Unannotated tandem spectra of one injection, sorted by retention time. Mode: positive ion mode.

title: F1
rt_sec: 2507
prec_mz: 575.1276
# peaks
104.103=29
138.056=22
265.958=28
371.166=100
372.165=37
373.154=21
439.154=32
500.661=28
505.314=21
507.141=74
571.367=25
571.699=21
573.397=27
573.411=29

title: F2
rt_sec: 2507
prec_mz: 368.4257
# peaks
98.904=28
161.834=26
165.025=31
200.208=25
205.194=29
268.297=33
297.283=25
306.245=27
309.218=26
324.204=40
327.230=26
365.303=36
366.296=28
368.423=100

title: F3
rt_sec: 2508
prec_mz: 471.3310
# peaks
122.102=18
129.986=24
155.018=18
158.964=14
226.948=14
265.969=22
371.215=12
405.115=14
405.287=14
430.323=13
432.364=18
469.320=25
469.387=17
471.330=100

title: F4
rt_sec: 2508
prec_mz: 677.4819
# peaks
139.034=13
201.138=14
226.971=16
293.206=13
297.935=12
301.855=14
378.199=13
425.271=13
447.279=14
513.024=13
551.386=14
675.471=19
675.551=12
677.480=100

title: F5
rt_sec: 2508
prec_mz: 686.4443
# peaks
129.986=26
213.008=25
247.064=22
302.193=22
356.815=28
369.206=21
392.945=30
412.187=21
467.294=22
472.286=27
579.334=21
600.389=22
683.440=41
686.438=100

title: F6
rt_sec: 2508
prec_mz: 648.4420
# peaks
175.135=30
262.198=32
264.276=25
299.213=34
335.710=34
373.160=39
514.954=28
584.227=32
603.942=26
614.374=34
635.796=26
646.443=49
646.565=32
648.436=100

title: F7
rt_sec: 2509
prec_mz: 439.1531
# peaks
83.920=11
129.986=22
157.075=11
297.135=9
339.243=10
371.163=100
372.164=41
372.216=13
373.178=10
373.241=9
417.806=9
437.238=37
437.290=13
439.148=13

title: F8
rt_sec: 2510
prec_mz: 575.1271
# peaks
135.002=25
174.123=23
197.971=28
205.089=21
333.966=24
371.161=100
389.205=24
439.147=41
509.314=26
540.835=27
543.345=22
571.418=21
573.395=46
573.483=26

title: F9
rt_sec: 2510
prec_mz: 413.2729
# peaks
162.138=20
185.126=20
276.911=18
300.150=18
319.301=14
345.240=14
367.217=16
371.165=100
372.156=14
377.298=14
389.181=16
403.682=18
411.323=16
413.269=69

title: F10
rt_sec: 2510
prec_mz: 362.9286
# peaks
158.961=100
172.994=32
226.953=100
226.981=37
228.951=54
277.139=30
294.105=44
307.147=31
333.146=45
338.050=37
347.224=36
361.159=43
361.260=46
361.333=40

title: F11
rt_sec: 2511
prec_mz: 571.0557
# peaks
324.863=50
355.159=57
371.165=92
411.920=48
419.226=53
426.186=41
439.145=91
478.513=59
527.367=43
528.419=42
567.417=44
569.309=60
569.410=56
571.051=100

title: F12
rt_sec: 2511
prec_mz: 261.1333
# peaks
105.071=39
226.167=27
229.125=32
234.132=22
259.125=29
259.160=29
259.198=26
261.132=100

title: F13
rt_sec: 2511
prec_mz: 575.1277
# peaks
120.964=23
209.084=33
254.154=26
348.255=23
371.162=98
439.145=30
439.159=26
504.853=32
507.145=100
508.140=23
571.371=29
571.556=32
572.443=24
573.421=63

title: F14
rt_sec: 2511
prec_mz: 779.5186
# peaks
124.938=43
146.979=44
297.990=56
371.159=62
372.165=97
439.154=59
478.809=40
507.121=39
643.113=49
673.077=51
775.843=43
777.553=58
777.586=100
779.527=73

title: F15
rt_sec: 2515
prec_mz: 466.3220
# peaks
199.086=21
240.928=28
265.973=20
347.183=18
365.165=28
368.350=18
423.161=18
452.222=17
455.346=23
463.260=23
463.302=19
464.245=24
464.297=25
466.317=100

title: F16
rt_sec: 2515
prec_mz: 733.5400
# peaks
133.091=29
184.069=31
191.135=32
263.131=40
333.200=46
394.243=32
542.344=37
577.410=31
645.453=36
671.581=30
712.131=43
731.503=44
731.576=71
733.536=100

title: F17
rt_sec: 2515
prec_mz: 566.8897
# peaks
158.965=49
226.953=100
249.153=46
270.298=44
294.941=100
299.264=42
362.920=61
430.911=73
431.921=54
466.317=43
497.382=67
498.387=58
524.361=44
563.457=46

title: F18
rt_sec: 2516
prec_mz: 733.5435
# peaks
164.114=44
325.216=69
329.189=46
344.823=57
347.181=51
362.949=47
371.161=57
407.271=46
409.296=48
439.272=68
712.131=42
731.174=41
731.491=100
731.527=82

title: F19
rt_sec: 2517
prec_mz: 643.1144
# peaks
339.342=43
349.273=51
371.161=71
372.163=50
373.160=50
402.253=52
422.184=46
507.134=100
508.159=50
511.335=46
573.372=45
612.437=55
637.476=44
640.946=49

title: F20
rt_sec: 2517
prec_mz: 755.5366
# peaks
167.063=32
191.133=41
243.208=32
272.198=31
289.041=31
323.172=44
350.121=40
385.907=34
407.331=34
411.278=33
512.564=42
573.102=40
647.878=32
753.615=100

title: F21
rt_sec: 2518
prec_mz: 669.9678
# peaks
188.958=17
191.067=17
195.030=19
265.974=21
401.256=17
414.260=17
633.400=20
633.840=19
642.417=20
648.328=17
667.535=20
667.957=18
668.128=17
669.966=100

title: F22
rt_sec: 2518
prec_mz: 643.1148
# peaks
272.168=61
371.160=100
377.870=48
409.751=46
431.276=41
440.031=42
471.141=47
488.299=48
507.139=92
579.331=50
631.704=51
640.953=43
641.470=81
641.567=41

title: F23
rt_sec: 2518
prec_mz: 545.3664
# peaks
107.091=53
193.057=59
221.178=54
250.187=64
301.088=63
360.004=69
371.166=100
377.232=64
455.685=52
479.170=53
509.372=69
542.117=53
542.339=53
543.387=68

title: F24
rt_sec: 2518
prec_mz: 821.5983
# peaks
193.129=32
222.161=29
245.151=29
265.953=35
275.166=34
282.138=29
446.278=26
469.915=27
515.879=28
685.086=27
765.443=31
818.658=32
819.520=27
821.602=100

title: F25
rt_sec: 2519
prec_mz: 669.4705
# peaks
108.086=16
109.863=19
244.152=19
273.193=19
307.144=17
319.230=20
344.971=21
489.813=20
602.447=22
667.403=24
667.433=17
667.445=20
667.560=35
669.466=100

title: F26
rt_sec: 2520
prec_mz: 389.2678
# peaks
146.111=46
187.150=38
236.992=36
328.202=46
328.840=28
329.246=100
329.283=32
330.092=35
332.192=31
349.258=30
374.156=30
386.326=26
387.147=30
387.260=57

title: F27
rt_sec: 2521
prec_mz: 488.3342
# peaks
130.154=100
153.001=77
191.023=69
209.093=98
217.074=69
240.046=69
246.917=75
452.342=85
477.839=90
485.346=67
485.364=77
485.373=67
486.309=94
486.356=75

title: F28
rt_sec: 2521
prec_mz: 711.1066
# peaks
117.085=28
197.127=33
230.151=36
362.204=25
371.163=100
439.147=33
507.131=34
575.120=27
643.099=29
645.133=27
695.271=29
707.740=27
709.532=30
711.097=30

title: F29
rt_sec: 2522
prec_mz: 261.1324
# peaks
135.115=27
158.069=25
163.071=16
173.130=25
233.102=17
235.134=21
248.131=21
250.861=9
259.120=23
261.132=100

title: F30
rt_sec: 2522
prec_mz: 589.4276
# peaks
218.912=25
277.076=22
310.324=22
402.217=24
424.837=17
443.200=25
547.414=25
554.360=22
562.232=19
571.053=24
587.391=37
587.449=27
587.557=32
589.421=100

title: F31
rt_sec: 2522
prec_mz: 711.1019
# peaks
115.088=39
193.140=40
240.980=35
301.854=41
320.237=41
355.895=35
371.160=100
374.225=39
439.143=74
439.206=35
462.183=41
575.129=46
647.561=42
708.472=50

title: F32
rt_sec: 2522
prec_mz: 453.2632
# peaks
166.090=49
189.021=58
202.992=49
212.017=47
258.194=41
260.064=49
371.165=47
383.185=39
386.184=44
387.131=48
413.268=52
451.242=44
451.280=47
453.262=100

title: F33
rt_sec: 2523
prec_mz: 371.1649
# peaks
110.058=13
167.068=8
236.989=8
258.091=7
273.338=8
283.275=10
311.758=9
324.333=8
368.398=16
368.421=10
369.264=15
369.386=21
369.427=18
371.163=100

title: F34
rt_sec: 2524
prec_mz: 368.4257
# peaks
110.059=20
111.123=16
164.918=18
171.217=16
194.108=21
202.032=26
217.050=16
239.965=26
284.293=15
287.097=21
324.318=16
330.096=16
351.141=18
368.424=100

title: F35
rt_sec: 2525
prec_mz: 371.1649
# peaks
113.124=8
129.986=12
149.044=5
221.122=7
324.329=6
365.393=6
368.357=6
368.395=7
368.427=13
369.261=8
369.293=18
369.401=6
369.431=14
371.162=100

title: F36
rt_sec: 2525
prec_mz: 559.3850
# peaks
215.083=13
293.209=13
349.261=16
357.190=14
370.207=13
387.241=14
446.870=18
473.344=14
490.164=12
518.000=15
556.505=12
557.497=15
557.531=12
559.382=100

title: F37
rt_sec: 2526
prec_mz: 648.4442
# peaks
195.805=36
218.148=29
264.266=29
311.000=29
469.954=34
481.379=31
487.943=30
507.309=32
519.345=34
527.723=29
579.433=43
585.370=29
607.358=31
648.442=100

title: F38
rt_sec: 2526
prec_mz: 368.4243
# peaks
88.906=15
117.070=13
174.107=15
204.030=20
209.838=13
264.140=13
280.203=16
284.300=16
289.928=15
301.222=14
325.138=15
331.289=13
366.287=15
368.423=100

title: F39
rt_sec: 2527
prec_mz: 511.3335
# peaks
120.086=91
183.180=81
240.906=91
379.247=90
440.144=71
463.256=81
471.114=78
475.311=86
477.799=69
489.376=79
496.340=74
497.351=79
508.591=100
509.325=78

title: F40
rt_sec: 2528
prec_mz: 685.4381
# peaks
223.096=35
285.855=48
293.679=38
322.222=39
323.187=38
371.167=37
408.259=38
480.970=39
590.773=39
682.978=37
683.046=42
683.430=61
683.590=38
685.444=100

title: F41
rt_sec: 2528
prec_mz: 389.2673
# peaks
124.126=25
149.022=21
172.113=14
175.148=21
222.126=12
239.067=18
295.943=17
307.283=14
329.241=100
330.247=18
331.257=19
386.283=16
387.264=22
389.266=24

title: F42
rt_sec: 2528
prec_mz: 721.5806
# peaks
283.017=36
293.836=31
344.144=32
371.164=41
378.760=38
399.044=31
462.315=36
584.202=33
685.432=100
698.115=32
706.501=33
718.554=35
719.443=33
721.574=64

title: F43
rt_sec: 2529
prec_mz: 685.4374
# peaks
129.986=16
137.104=18
308.707=24
311.303=15
355.246=15
371.165=25
384.225=25
430.277=16
447.064=20
549.337=17
640.251=15
683.447=23
683.539=16
685.437=100

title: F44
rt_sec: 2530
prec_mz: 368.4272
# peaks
137.085=54
179.175=44
183.802=50
235.974=40
262.127=50
268.287=65
300.146=39
301.205=46
311.994=38
324.330=44
329.175=44
339.155=40
354.294=41
368.426=100

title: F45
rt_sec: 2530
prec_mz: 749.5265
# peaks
211.125=55
230.147=58
244.165=54
267.171=69
287.853=63
307.203=50
310.019=65
371.159=100
372.680=78
450.287=52
679.153=53
745.468=50
746.941=52
747.530=64

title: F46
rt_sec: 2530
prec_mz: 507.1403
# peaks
122.096=24
129.990=23
146.118=22
303.294=27
371.160=100
372.171=26
373.169=26
425.251=23
438.252=28
439.147=52
439.182=26
469.339=26
504.810=24
505.434=23

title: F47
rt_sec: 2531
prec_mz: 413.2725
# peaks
116.052=25
144.983=20
204.091=25
300.885=19
301.147=20
311.190=17
353.924=25
363.215=17
371.163=100
372.172=50
373.157=17
393.723=16
410.763=18
411.322=26

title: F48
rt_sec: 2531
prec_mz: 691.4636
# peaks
213.107=16
247.086=15
247.242=19
265.965=16
341.217=15
371.162=16
408.211=16
485.321=19
493.324=20
627.857=15
688.470=17
689.517=19
689.548=24
691.463=100

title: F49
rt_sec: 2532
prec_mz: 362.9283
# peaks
158.966=30
160.030=21
164.104=20
172.116=20
221.104=22
226.191=20
226.953=100
227.950=21
227.971=18
295.031=19
305.296=20
361.156=20
361.232=40
361.271=63

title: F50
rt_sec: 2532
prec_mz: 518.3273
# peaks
224.122=20
226.950=21
243.947=24
279.153=18
299.055=19
310.205=20
319.191=18
386.189=19
417.351=21
460.286=20
515.311=21
515.356=100
516.360=91
518.326=56

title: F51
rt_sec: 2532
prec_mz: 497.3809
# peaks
90.977=15
104.980=15
137.008=15
157.000=17
226.951=100
362.922=38
427.156=16
430.938=14
455.125=25
457.121=21
458.121=16
494.563=20
495.324=20
497.378=22

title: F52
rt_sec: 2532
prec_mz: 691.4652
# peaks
178.109=25
197.977=21
214.142=25
281.934=21
322.208=24
367.233=22
420.506=22
467.806=25
483.372=20
496.824=22
656.937=22
688.508=29
689.435=31
691.457=100

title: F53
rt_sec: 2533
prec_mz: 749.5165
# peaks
166.131=44
222.141=41
253.157=35
295.188=41
309.218=39
433.324=37
439.139=41
526.829=53
707.221=45
746.406=36
746.615=40
747.436=53
747.498=51
749.508=100

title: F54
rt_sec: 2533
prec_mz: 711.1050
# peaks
323.241=45
345.973=54
371.162=51
404.050=50
427.275=72
437.191=51
454.654=46
565.609=57
582.022=53
641.498=56
643.447=51
707.512=100
707.552=47
709.137=80

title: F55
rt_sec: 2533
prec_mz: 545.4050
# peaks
129.986=5
207.818=6
293.169=7
356.195=7
371.166=9
392.456=6
441.380=5
476.093=5
478.143=5
498.980=6
501.324=7
541.825=6
543.388=8
545.400=100

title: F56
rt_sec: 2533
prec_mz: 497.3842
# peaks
129.144=29
146.118=22
156.139=46
158.961=28
226.952=100
241.073=27
287.023=21
330.154=22
352.101=24
455.123=39
456.126=24
457.127=56
495.333=25
497.383=65

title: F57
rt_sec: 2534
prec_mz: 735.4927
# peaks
147.125=19
286.932=22
342.703=20
419.263=20
425.275=20
445.271=21
579.438=22
645.460=20
700.487=20
705.803=20
732.627=22
733.544=52
733.645=24
735.486=100

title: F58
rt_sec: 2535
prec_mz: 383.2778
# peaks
107.085=21
123.098=21
125.021=20
127.095=21
140.108=19
167.076=27
173.130=22
189.125=17
250.014=19
265.221=16
291.071=16
327.308=18
379.120=19
383.276=100

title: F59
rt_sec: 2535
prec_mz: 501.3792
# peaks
161.144=19
226.955=68
227.953=22
230.096=27
247.201=20
301.222=20
313.278=20
355.105=21
439.852=22
461.174=31
465.339=28
467.328=26
498.362=42
501.377=100

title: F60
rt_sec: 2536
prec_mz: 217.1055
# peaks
75.985=17
198.189=16
200.101=23
215.083=20
217.104=100

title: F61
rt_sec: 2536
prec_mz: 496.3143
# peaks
122.113=29
146.116=29
158.966=35
172.114=66
354.099=35
362.932=58
391.322=24
425.258=25
430.913=42
455.130=55
457.123=53
475.390=48
494.094=25
496.312=100

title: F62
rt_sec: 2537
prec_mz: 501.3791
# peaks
205.100=15
226.952=70
227.962=16
234.903=16
287.016=17
305.723=17
329.254=15
371.173=16
436.189=16
459.121=21
498.318=20
499.388=21
499.496=16
501.373=100

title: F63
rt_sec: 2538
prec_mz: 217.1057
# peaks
162.110=20
171.108=20
172.116=19
215.016=6
215.153=17
217.106=100

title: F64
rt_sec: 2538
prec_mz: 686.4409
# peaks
175.156=60
249.075=71
257.156=60
265.954=65
290.179=72
317.217=86
318.229=64
524.029=79
543.892=61
568.844=70
652.661=75
684.437=75
684.628=70
686.443=100

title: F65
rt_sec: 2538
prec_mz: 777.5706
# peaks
181.046=17
184.077=38
202.118=19
265.953=19
385.201=17
439.149=16
521.451=19
643.108=16
668.194=18
711.138=17
774.551=25
775.598=30
775.757=18
777.568=100

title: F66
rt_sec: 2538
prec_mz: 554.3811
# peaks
107.071=76
120.969=69
251.233=68
262.884=100
311.253=78
444.885=76
462.944=71
486.934=76
488.401=78
518.819=68
540.965=80
551.349=73
552.360=76
552.619=93

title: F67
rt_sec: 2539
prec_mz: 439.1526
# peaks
188.101=13
229.994=11
265.967=13
305.831=15
371.162=100
372.165=38
372.239=10
373.172=15
373.222=11
393.155=11
399.323=15
437.234=42
437.270=12
439.154=30

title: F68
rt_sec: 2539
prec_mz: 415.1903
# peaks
160.116=16
172.115=29
174.118=17
244.077=17
261.217=14
301.150=17
371.161=22
373.156=15
377.283=15
382.279=15
391.118=14
413.269=36
413.326=23
415.191=100

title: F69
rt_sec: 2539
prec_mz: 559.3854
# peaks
216.136=17
235.156=17
275.100=18
280.917=17
295.879=17
354.905=21
376.889=19
395.845=22
471.858=25
490.011=17
554.380=18
557.155=17
557.379=21
559.385=100

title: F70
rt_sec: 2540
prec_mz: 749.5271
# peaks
133.082=76
161.119=67
165.087=86
283.019=77
288.981=67
371.170=99
381.145=74
441.351=67
501.561=99
519.854=69
637.502=74
689.112=70
746.481=100
746.828=69

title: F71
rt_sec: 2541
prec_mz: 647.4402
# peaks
195.107=34
264.268=35
265.091=29
269.246=24
279.116=53
365.995=39
371.173=28
440.153=24
513.214=26
561.395=26
597.541=30
644.433=27
645.485=27
647.433=100

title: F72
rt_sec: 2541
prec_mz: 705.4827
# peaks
226.949=91
235.156=78
274.151=72
311.871=87
371.162=100
390.041=82
568.896=94
668.796=84
669.463=93
671.375=78
685.075=75
701.514=82
703.027=81
703.501=100

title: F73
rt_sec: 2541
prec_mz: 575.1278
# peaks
119.084=47
221.240=43
267.178=52
352.877=44
371.161=100
372.166=75
374.171=41
389.173=43
439.146=62
507.138=82
539.869=55
571.423=42
573.392=94
573.421=74

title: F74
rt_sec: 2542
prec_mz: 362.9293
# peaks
54.984=16
67.001=18
137.069=15
158.963=63
167.037=19
226.125=21
226.950=100
244.124=18
287.081=20
319.931=17
360.215=20
361.195=16
361.271=17
361.299=24

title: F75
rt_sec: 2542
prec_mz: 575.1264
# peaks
183.056=24
195.102=20
221.155=20
301.215=25
371.160=100
373.163=21
439.147=43
507.133=20
514.399=23
531.381=22
537.035=24
571.380=24
571.709=23
573.394=42

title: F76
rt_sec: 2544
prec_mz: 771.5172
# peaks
184.079=35
189.136=34
195.003=58
286.986=33
336.221=32
359.227=35
405.187=44
420.221=34
427.263=35
433.200=36
666.068=37
681.063=34
768.667=37
771.512=100

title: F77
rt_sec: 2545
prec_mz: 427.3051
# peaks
133.046=40
135.027=27
135.043=20
158.965=36
167.058=25
226.954=67
275.826=23
282.221=25
357.149=39
382.399=23
385.225=24
424.754=21
425.205=35
427.302=100

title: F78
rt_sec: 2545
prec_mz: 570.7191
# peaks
240.918=37
240.983=28
362.928=29
371.166=91
433.356=27
439.164=51
507.147=28
528.313=29
530.354=36
534.277=32
567.379=30
568.378=41
568.507=30
570.716=100

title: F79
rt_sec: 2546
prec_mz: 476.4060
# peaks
121.012=70
137.007=84
138.980=38
153.004=61
171.017=40
173.012=40
225.115=38
305.347=38
371.161=52
376.363=37
457.384=53
473.330=40
474.301=100
476.403=75

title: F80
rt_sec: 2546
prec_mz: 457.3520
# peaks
123.098=9
151.032=10
157.137=9
213.008=11
233.147=10
285.021=8
325.361=9
359.068=8
386.283=11
397.158=9
423.333=11
455.133=8
455.283=17
457.352=100

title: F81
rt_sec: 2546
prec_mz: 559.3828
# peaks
133.100=14
148.978=14
211.062=13
218.928=13
267.106=13
357.164=19
362.124=17
378.891=14
401.248=15
409.763=13
463.342=13
531.839=17
550.932=14
559.380=100

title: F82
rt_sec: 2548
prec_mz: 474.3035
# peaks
153.000=58
171.013=61
172.116=70
175.056=34
197.074=32
219.174=36
221.104=29
223.126=32
393.130=35
457.388=57
458.406=33
471.287=48
471.328=100
472.329=64

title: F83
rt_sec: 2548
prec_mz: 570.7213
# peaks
60.921=44
158.820=38
162.993=40
227.959=49
371.165=69
430.899=39
438.277=44
454.293=44
501.066=41
507.133=100
515.432=46
528.290=50
533.832=40
540.354=40

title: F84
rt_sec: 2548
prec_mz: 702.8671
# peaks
158.963=51
173.117=37
226.952=87
283.024=54
325.207=37
371.164=48
388.714=42
423.255=32
430.912=46
481.314=38
507.139=32
669.459=100
684.596=32
701.129=35

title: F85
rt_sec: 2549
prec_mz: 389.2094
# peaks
125.021=20
149.020=27
184.891=22
216.140=21
250.880=21
279.186=17
315.259=19
325.211=13
329.246=62
371.164=19
387.140=20
387.187=15
387.220=26
389.214=100

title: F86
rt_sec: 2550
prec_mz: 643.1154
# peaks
121.017=32
301.216=29
371.164=100
372.167=49
373.159=39
373.230=29
440.149=30
507.140=69
508.942=29
579.444=32
612.896=35
639.419=30
640.430=36
641.507=44

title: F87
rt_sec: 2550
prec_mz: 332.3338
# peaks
68.939=33
91.051=42
134.993=37
152.154=40
197.977=34
233.190=37
240.265=38
241.277=36
268.265=29
270.272=48
286.114=26
330.127=36
330.158=31
332.332=100

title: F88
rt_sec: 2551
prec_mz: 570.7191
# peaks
169.035=31
172.119=32
175.151=44
185.123=37
265.769=47
370.836=41
371.160=100
373.226=33
387.238=39
389.433=31
403.963=39
430.955=29
437.208=33
507.368=39

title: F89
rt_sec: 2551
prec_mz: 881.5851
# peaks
146.985=24
173.083=30
212.800=26
250.103=23
265.969=37
407.408=25
751.517=26
751.602=43
752.530=25
791.073=29
809.868=24
878.581=35
879.572=36
881.584=100

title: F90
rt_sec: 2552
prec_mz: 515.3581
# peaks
165.115=17
170.087=14
202.122=28
217.144=16
231.174=17
244.896=17
304.143=18
392.307=16
494.357=14
512.353=14
512.389=15
513.386=35
513.414=14
515.359=100

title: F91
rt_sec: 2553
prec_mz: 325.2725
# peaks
164.145=28
188.106=17
202.122=42
218.121=23
239.895=28
259.083=18
265.140=21
268.317=17
285.284=24
285.321=5
323.155=13
323.266=6
325.270=100

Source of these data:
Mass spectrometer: maXis
Dose: 2 mg per 100 uL
Material: plant feed
Run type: medium control
Dataset: Autism MIA mouse model 20140808
